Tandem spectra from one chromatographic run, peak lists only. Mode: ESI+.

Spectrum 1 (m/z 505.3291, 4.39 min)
174.953 875
253.137 729
363.120 999
428.844 895
502.963 875

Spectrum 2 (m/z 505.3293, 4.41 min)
164.087 115
187.003 177
230.109 186
241.040 141
242.013 121
350.261 48
397.223 141
417.171 73
433.242 87
485.358 96
503.189 101
505.335 999

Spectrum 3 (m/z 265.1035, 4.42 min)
93.071 27
164.917 53
165.168 67
170.933 73
226.036 90
242.950 40
255.080 61
265.102 999

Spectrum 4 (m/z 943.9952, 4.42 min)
223.968 87
228.981 59
270.102 89
303.891 79
328.830 106
391.236 40
404.201 82
453.330 61
470.222 55
534.744 74
695.822 34
695.885 30
712.639 62
714.040 22
738.353 77
755.287 59
823.719 27
834.725 64
894.569 30
899.035 30
927.471 40
943.993 999

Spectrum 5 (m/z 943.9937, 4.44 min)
446.848 52
473.289 49
482.232 68
493.126 88
512.295 62
519.328 60
545.952 57
558.770 55
564.153 72
581.372 46
608.798 46
613.264 76
626.701 60
670.310 51
676.978 55
693.290 63
747.967 49
778.367 46
780.854 46
819.752 51
912.579 54
943.990 999

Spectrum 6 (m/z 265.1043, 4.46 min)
95.085 173
154.936 135
265.102 999

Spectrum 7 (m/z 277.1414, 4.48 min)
158.042 620
179.076 689
219.109 999
229.987 913
231.926 568
235.131 758
253.971 862
254.023 655

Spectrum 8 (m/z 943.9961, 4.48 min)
306.854 120
338.862 75
356.878 100
503.347 140
589.612 78
657.133 95
657.991 92
678.978 92
697.121 56
743.123 84
761.410 45
789.985 31
884.422 73
943.987 999

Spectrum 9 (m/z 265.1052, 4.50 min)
93.071 113
209.077 47
247.244 81
265.102 999

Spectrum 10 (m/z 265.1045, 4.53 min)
157.064 139
261.003 139
265.105 999

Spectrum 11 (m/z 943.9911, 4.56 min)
248.745 30
265.091 45
265.991 28
295.170 78
335.052 65
350.910 97
384.751 82
462.232 55
465.242 53
478.114 122
495.078 117
536.821 57
704.029 77
772.198 47
873.099 37
908.906 45
915.482 37
927.015 32
943.986 999

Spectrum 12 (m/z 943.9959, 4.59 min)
306.819 66
314.787 76
315.098 85
414.788 65
480.982 79
541.323 58
608.137 51
644.852 51
707.075 63
725.140 46
746.654 52
746.982 70
760.386 35
774.879 43
813.999 41
842.970 27
862.265 82
901.884 62
901.979 47
943.987 999

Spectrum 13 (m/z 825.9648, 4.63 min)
228.911 155
229.921 80
245.901 149
284.877 116
317.901 112
339.893 142
359.875 95
359.934 112
365.965 93
399.178 108
411.945 125
449.902 164
458.969 93
581.925 151
626.994 121
693.953 105
696.943 127
710.155 97
769.460 123
776.077 153
822.023 86
825.963 999

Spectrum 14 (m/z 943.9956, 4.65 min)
353.917 40
451.882 109
475.287 77
521.675 93
627.785 73
688.007 24
699.073 73
789.953 84
797.387 64
906.312 73
943.986 999

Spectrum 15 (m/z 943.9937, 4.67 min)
227.969 45
308.164 32
316.268 105
351.077 80
514.122 32
520.888 50
540.162 55
545.962 53
562.082 37
599.265 29
674.121 72
902.913 57
943.987 999

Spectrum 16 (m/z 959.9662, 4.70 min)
255.053 96
302.788 52
430.733 87
469.916 79
525.946 94
585.162 99
677.981 87
692.785 29
728.508 61
765.275 40
789.998 50
826.880 58
850.086 58
944.003 52
944.476 45
957.917 50
957.988 126
959.966 999

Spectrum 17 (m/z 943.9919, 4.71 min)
159.027 92
163.147 70
175.023 110
175.140 97
177.153 100
183.145 87
203.150 75
207.989 114
247.195 56
330.284 66
423.357 257
441.366 142
558.345 78
635.328 98
635.405 97
686.685 57
701.365 90
726.947 85
802.879 73
851.623 57
915.955 66
943.990 999

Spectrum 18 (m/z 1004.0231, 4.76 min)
303.217 112
369.886 50
486.887 72
618.858 27
663.977 61
693.733 69
726.730 52
795.896 22
823.045 46
854.517 44
942.969 31
943.668 54
943.810 47
943.871 44
943.906 54
943.986 999
944.094 36
945.019 129
945.079 28
945.977 33
946.013 41
1001.154 42

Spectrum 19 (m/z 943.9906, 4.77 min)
198.867 45
392.852 50
432.812 35
454.187 29
511.039 41
524.183 22
591.864 27
657.947 63
722.635 12
781.283 24
811.601 35
844.979 29
849.940 44
906.021 46
943.997 999

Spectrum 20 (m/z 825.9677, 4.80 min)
184.922 59
229.924 68
236.962 85
245.898 263
261.082 71
300.838 67
342.923 101
353.945 107
360.881 79
383.320 96
471.925 71
496.905 68
540.171 60
559.940 94
563.936 87
581.937 161
583.942 68
632.091 74
638.276 102
677.998 77
693.949 108
825.975 999

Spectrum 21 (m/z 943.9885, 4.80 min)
237.109 64
251.062 25
257.136 86
290.771 15
325.142 63
416.881 21
417.063 18
448.774 29
471.111 66
494.923 79
565.895 48
779.114 38
813.245 25
834.729 45
902.011 55
939.471 16
943.987 999

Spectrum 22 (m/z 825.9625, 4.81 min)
189.917 102
236.966 73
245.893 181
247.890 83
263.906 103
272.919 67
292.869 102
294.139 73
326.818 68
335.910 79
337.894 67
355.915 94
357.905 141
429.133 90
454.934 93
469.935 172
470.906 106
528.805 74
581.913 108
693.972 85
695.954 79
825.974 999

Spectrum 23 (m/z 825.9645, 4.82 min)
225.926 41
238.958 56
245.845 44
245.946 42
252.925 43
263.893 42
267.991 43
270.935 50
321.928 32
337.891 55
339.911 35
375.915 33
451.906 56
474.804 46
492.780 37
501.939 38
519.184 34
550.031 47
581.938 54
693.947 114
821.989 42
825.973 999

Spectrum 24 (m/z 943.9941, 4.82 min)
200.902 103
268.926 49
305.109 66
437.187 90
439.846 83
505.056 69
637.333 32
682.737 39
695.868 44
699.063 35
708.848 63
825.329 79
885.014 52
909.913 69
943.999 999

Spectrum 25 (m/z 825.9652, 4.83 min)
95.007 80
228.888 63
241.949 58
245.893 88
256.963 72
263.899 64
266.878 55
310.192 78
337.910 87
338.908 86
339.911 71
357.907 63
469.909 187
471.916 84
483.965 59
533.246 87
550.922 56
583.956 64
661.384 58
693.951 103
695.881 71
825.967 999

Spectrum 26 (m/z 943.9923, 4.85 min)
479.015 45
555.290 98
736.782 35
881.127 43
922.028 49
941.846 35
943.994 999

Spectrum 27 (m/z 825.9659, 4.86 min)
207.009 75
223.107 64
230.958 73
240.975 62
245.894 114
248.994 88
265.899 76
266.890 61
299.930 75
320.914 69
354.944 88
357.897 89
394.981 62
447.911 134
472.903 79
581.938 65
594.710 87
693.940 112
782.316 77
798.982 72
822.012 62
825.965 999

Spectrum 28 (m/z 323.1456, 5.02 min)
147.121 33
157.125 30
183.047 33
251.123 117
252.134 29
261.111 42
264.126 54
295.086 31
321.134 41
321.243 40
323.150 999

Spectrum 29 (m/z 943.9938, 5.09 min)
211.946 76
225.002 70
229.923 79
288.935 32
322.182 42
372.229 46
378.855 62
438.930 63
462.661 62
474.931 76
643.026 49
796.189 28
816.246 47
829.800 84
834.971 88
845.204 40
849.921 107
885.936 46
927.313 67
928.737 51
936.640 23
943.987 999

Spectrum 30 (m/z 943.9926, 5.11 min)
129.100 109
184.104 105
292.074 59
326.773 76
350.173 53
445.047 29
591.007 74
595.120 59
614.696 95
674.969 83
789.995 50
828.924 31
903.933 52
924.883 48
943.992 999

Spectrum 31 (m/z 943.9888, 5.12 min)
200.890 72
271.097 68
448.961 30
653.196 68
663.841 39
742.405 59
784.318 92
790.624 53
803.953 30
833.648 46
850.930 29
902.980 55
925.445 30
927.318 46
943.991 999

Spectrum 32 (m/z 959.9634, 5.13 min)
194.875 260
377.015 137
379.045 85
480.474 175
481.250 128
524.197 154
528.817 162
595.089 179
642.999 115
651.967 145
786.074 141
820.726 85
825.945 162
881.262 162
942.421 188
954.465 47
957.016 226
957.985 166
958.043 120
959.961 999

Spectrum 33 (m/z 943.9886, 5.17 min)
265.185 84
288.116 54
296.155 105
382.835 94
390.816 86
411.236 73
437.194 31
471.775 111
486.221 79
509.319 52
570.306 140
736.845 113
740.283 29
740.487 25
740.538 23
741.008 86
859.997 52
904.711 40
943.985 999

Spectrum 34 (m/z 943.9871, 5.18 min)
100.047 87
165.954 92
172.114 157
176.013 114
204.871 142
226.119 116
291.071 208
343.210 92
437.199 92
439.204 125
477.186 79
507.490 129
511.190 140
529.077 105
538.980 105
539.183 101
558.024 79
649.372 85
678.981 87
829.332 118
902.038 90
943.999 999

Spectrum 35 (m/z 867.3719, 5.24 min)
147.111 37
331.144 45
358.042 27
360.445 28
415.997 23
437.160 35
438.185 39
453.085 25
453.167 999
454.081 21
454.171 195
455.166 172
455.228 23
597.087 30
674.924 24
700.818 27
720.378 24

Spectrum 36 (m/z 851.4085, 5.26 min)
146.066 114
228.902 104
256.844 56
276.133 149
281.838 77
319.937 112
332.142 69
385.801 149
405.056 50
410.116 117
422.770 90
437.193 999
438.191 236
469.055 96
523.476 191
544.013 106
563.973 135
588.042 88
612.625 114
763.022 93
807.997 236
849.012 120

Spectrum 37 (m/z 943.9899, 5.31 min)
156.108 33
302.172 49
322.879 49
354.431 24
410.136 38
437.200 42
455.015 38
481.003 14
539.170 71
574.271 39
661.818 51
662.072 91
740.396 33
822.367 41
838.750 63
883.001 45
883.994 74
920.498 42
943.989 999

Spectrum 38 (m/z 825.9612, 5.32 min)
84.033 359
120.065 410
245.893 999
266.882 427
274.939 436
295.354 342
321.870 470
329.122 342
335.899 965
345.930 555
356.899 359
358.889 427
430.257 546
438.139 470
438.190 350
560.059 376
563.179 376
579.921 359
678.713 359
693.953 641
725.405 393
767.346 376

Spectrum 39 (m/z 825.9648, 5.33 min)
97.998 46
217.084 55
230.152 59
245.890 87
246.906 42
247.884 40
248.920 64
265.899 61
317.898 54
329.974 43
339.934 45
364.154 46
389.083 56
411.135 43
422.199 48
422.225 60
432.116 42
440.251 67
469.867 42
472.905 54
581.922 46
825.958 999

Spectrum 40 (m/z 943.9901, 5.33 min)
215.068 155
288.103 104
290.801 62
377.257 107
392.158 67
395.986 99
408.778 67
446.116 48
478.685 129
523.065 64
571.768 88
645.014 83
768.999 121
942.238 161
943.993 999

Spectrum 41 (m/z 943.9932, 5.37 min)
144.086 64
185.170 133
230.152 113
302.976 77
342.049 54
356.283 70
367.246 89
420.134 50
422.141 66
428.870 83
438.203 52
522.270 87
578.935 97
599.379 68
606.210 85
654.402 75
661.315 54
695.284 58
712.803 68
816.853 52
911.291 91
943.989 999

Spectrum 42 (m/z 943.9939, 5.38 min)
142.950 134
205.045 52
217.111 89
345.194 116
346.134 131
360.202 92
373.173 171
434.209 99
474.915 92
531.300 104
563.188 96
631.150 69
640.393 54
640.821 96
675.611 148
777.910 77
785.258 32
794.859 82
840.303 77
885.166 72
900.532 96
943.982 999

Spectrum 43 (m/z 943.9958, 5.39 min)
213.101 98
217.117 97
229.118 73
279.915 27
300.895 49
341.214 58
346.132 58
360.095 35
392.127 82
501.771 34
545.964 118
562.159 41
587.311 56
593.272 41
617.284 56
655.953 52
884.838 82
918.102 58
923.377 96
936.973 49
940.966 38
943.990 999

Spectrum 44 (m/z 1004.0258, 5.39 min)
83.020 169
249.136 121
276.829 77
314.135 84
319.177 138
342.234 65
412.739 63
438.132 82
550.095 84
706.820 144
811.658 111
863.991 86
898.213 61
900.735 115
909.734 71
938.567 63
943.677 63
943.988 999
944.959 182
945.008 163
946.005 136
986.510 77

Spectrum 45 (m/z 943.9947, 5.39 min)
229.115 137
237.100 60
264.077 112
315.100 117
364.163 145
365.191 82
371.218 125
466.679 125
477.299 82
506.181 80
545.267 127
620.641 80
684.870 100
730.882 55
822.378 87
849.029 155
861.277 42
943.981 999

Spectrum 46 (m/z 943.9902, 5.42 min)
198.851 56
227.165 106
254.167 95
288.108 56
316.132 135
343.109 106
346.132 135
373.175 85
405.163 111
412.835 140
438.145 135
439.140 106
454.263 82
696.249 95
753.005 72
927.069 98
943.983 999

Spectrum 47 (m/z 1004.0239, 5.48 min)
403.654 56
475.691 78
483.237 117
578.200 92
582.977 95
589.400 75
590.330 117
593.367 84
657.932 179
667.273 89
672.877 75
705.021 81
779.060 67
797.081 84
814.964 95
943.873 120
943.988 999
945.015 405
945.142 117
945.748 59
948.081 84
948.997 81

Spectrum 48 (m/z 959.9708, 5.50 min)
199.066 236
332.059 160
335.931 156
375.826 97
375.913 228
476.954 101
488.223 219
503.161 152
543.271 114
594.119 97
599.989 173
601.561 223
658.005 295
677.974 122
757.433 143
831.713 59
880.860 135
927.050 232
941.447 173
957.967 367
959.975 999

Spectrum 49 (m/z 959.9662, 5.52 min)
304.155 140
330.074 103
335.906 69
340.241 111
341.965 179
363.966 45
453.938 137
490.924 58
513.175 69
558.288 111
563.014 92
607.297 45
956.022 53
957.969 158
958.016 105
959.968 999

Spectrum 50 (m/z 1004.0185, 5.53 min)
83.022 242
214.978 56
359.220 156
396.219 173
408.130 125
523.173 95
527.134 87
553.619 212
806.373 130
894.409 169
943.981 999
944.966 246
981.155 147
986.144 69
987.367 48

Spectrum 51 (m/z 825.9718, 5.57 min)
120.083 210
183.908 69
203.114 103
228.870 131
229.113 136
248.892 101
263.902 85
284.164 99
291.056 136
293.888 92
303.167 88
337.909 85
502.289 78
553.223 85
579.180 74
657.938 81
673.956 78
717.100 78
726.081 71
754.334 74
790.008 78
825.966 999

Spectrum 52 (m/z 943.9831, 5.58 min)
201.087 100
231.021 65
257.063 65
302.163 102
306.879 70
364.148 91
369.921 72
411.204 63
422.145 69
444.188 59
452.236 80
502.112 96
534.185 120
561.075 89
562.197 124
608.806 65
645.597 85
767.919 126
887.038 65
900.977 78
911.271 85
943.992 999

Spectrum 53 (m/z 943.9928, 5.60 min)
120.080 116
291.064 95
321.244 50
327.073 91
343.241 75
517.174 84
557.388 79
563.213 66
627.397 73
743.001 66
758.444 36
792.265 79
884.845 68
886.240 64
943.995 999

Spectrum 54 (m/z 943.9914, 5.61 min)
265.026 100
294.152 103
314.922 56
371.174 70
400.137 47
400.234 68
423.135 89
498.280 94
537.469 72
547.096 86
584.028 42
599.423 58
643.690 47
661.236 51
662.907 61
742.334 63
834.366 52
943.984 999

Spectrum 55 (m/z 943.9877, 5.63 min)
112.052 777
227.072 777
236.152 809
305.174 618
341.105 650
389.231 920
393.220 698
454.117 999
513.308 666
564.919 682
565.014 412
686.910 761
706.294 634
750.391 365
753.425 270
940.483 444

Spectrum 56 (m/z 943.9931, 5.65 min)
120.080 134
171.076 171
234.053 97
289.191 67
348.286 39
423.148 110
493.234 63
576.785 93
615.357 74
655.406 76
730.994 61
758.614 162
772.454 69
879.570 45
922.975 154
939.450 28
940.500 61
943.989 999

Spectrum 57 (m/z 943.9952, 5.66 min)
175.030 130
412.223 97
444.233 69
481.700 67
509.269 83
539.173 79
549.202 164
605.280 86
643.358 90
656.958 76
671.769 30
733.284 74
742.815 86
775.232 83
816.488 53
827.917 74
839.402 95
919.198 55
943.993 999

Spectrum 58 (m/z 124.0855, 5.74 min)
82.027 160
124.087 999

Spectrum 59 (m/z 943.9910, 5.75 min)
238.168 258
267.123 129
314.206 214
411.229 242
482.773 149
585.809 93
587.191 85
693.298 145
716.314 109
771.311 129
812.916 113
839.745 93
881.010 101
888.941 197
943.988 999

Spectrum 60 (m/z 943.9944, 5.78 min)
120.074 72
235.097 49
245.064 67
247.103 81
286.162 98
308.921 53
328.003 79
371.168 108
383.215 47
394.148 81
440.237 52
487.153 53
495.144 49
503.157 70
512.269 73
513.131 52
562.167 55
622.173 63
792.354 55
878.955 50
881.949 52
943.989 999

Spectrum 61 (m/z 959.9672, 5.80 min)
272.943 111
297.065 71
331.274 89
332.790 91
415.255 103
439.137 99
479.121 115
562.179 63
601.926 109
622.354 79
628.920 79
659.987 63
679.266 118
732.994 77
768.896 65
786.933 71
837.116 67
848.955 93
869.859 93
910.184 63
958.010 132
959.964 999

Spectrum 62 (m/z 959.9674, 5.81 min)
251.108 110
265.088 168
295.214 132
329.018 106
392.962 126
396.301 113
455.278 142
456.326 90
466.029 145
472.284 226
642.037 116
649.981 119
679.289 139
693.724 187
713.254 113
714.975 129
825.979 164
905.020 216
957.004 81
957.870 100
957.966 264
959.974 999

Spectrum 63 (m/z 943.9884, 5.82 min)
120.077 83
179.916 112
185.086 88
197.127 57
239.097 73
326.174 85
422.135 69
477.161 54
500.059 81
511.982 69
523.182 51
524.182 71
527.947 59
530.977 107
567.136 56
789.990 59
829.866 66
847.693 78
859.927 98
880.006 73
902.967 59
943.996 999

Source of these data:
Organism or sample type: Staphylococcus aureus
Instrument: maXis
Sample: clinical group: atopic dermatitis; extract: ethyl acetate/methanol 50/50, SPE Oasis HLB; material: bacterial isolate extract
Study: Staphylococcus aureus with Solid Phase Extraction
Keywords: metabolomics, LC-MS
